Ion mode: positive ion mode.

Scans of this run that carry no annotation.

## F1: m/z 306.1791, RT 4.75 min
below 25%: 108.0845, 126.0904, 149.1401, 151.0989, 233.1677, 247.1439, 275.1760, 277.1562, 299.1888
above 25% of base peak: 150.0925

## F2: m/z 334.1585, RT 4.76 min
above 25% of base peak: 108.0822, 150.0924, 232.1315, 275.1797, 276.8940, 281.8968, 291.9355, 294.9080, 331.1404, 332.3208

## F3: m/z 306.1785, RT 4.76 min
below 25%: 108.0814, 151.0995, 215.9060, 222.9278, 242.1062, 261.9461, 276.1833, 277.1604
above 25% of base peak: 126.0907, 150.0935

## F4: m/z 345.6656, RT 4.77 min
below 25%: 151.0969, 224.0618, 233.1655, 293.1895, 311.1552
above 25% of base peak: 150.0932, 275.1791, 304.1459, 313.1242, 331.1371

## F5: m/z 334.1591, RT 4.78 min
above 25% of base peak: 150.0937, 211.0731, 214.9216, 253.8674, 276.8943, 294.9048, 302.1428, 312.9172, 313.1317, 325.1331

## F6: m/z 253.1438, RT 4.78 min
above 25% of base peak: 97.9990, 121.0282, 149.0629, 172.0851, 182.9771, 187.1192, 209.1519, 216.9326, 221.9346, 234.9433

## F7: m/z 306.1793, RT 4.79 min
above 25% of base peak: 150.0948, 168.1027, 183.0713, 212.9248, 219.9515, 235.1186, 256.9844, 260.9221, 267.1422, 268.2264

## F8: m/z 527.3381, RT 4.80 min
below 25%: 257.1663, 312.2266
above 25% of base peak: 251.9620, 359.8763, 390.8658, 405.8732, 412.9039, 441.4170, 463.9719, 527.3413

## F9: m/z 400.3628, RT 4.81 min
below 25%: 140.1534, 230.9413, 277.0030, 281.0788, 302.8766, 325.1582, 327.8878, 333.8863, 349.3716
above 25% of base peak: 400.3620

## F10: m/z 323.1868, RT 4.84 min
above 25% of base peak: 148.0678, 151.1055, 166.0841, 208.8900, 245.8722, 251.9146, 270.9208, 281.9001, 290.9024, 292.9224

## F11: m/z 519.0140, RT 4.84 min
above 25% of base peak: 329.8872, 331.3564, 384.9521, 386.9069, 395.4853, 413.8102, 424.4852, 451.4898, 487.5456, 507.5050

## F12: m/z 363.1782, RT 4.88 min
above 25% of base peak: 208.1005, 249.0609, 254.1474, 290.0343, 302.8896, 304.1456, 320.8997, 324.3907, 338.9168, 347.1342
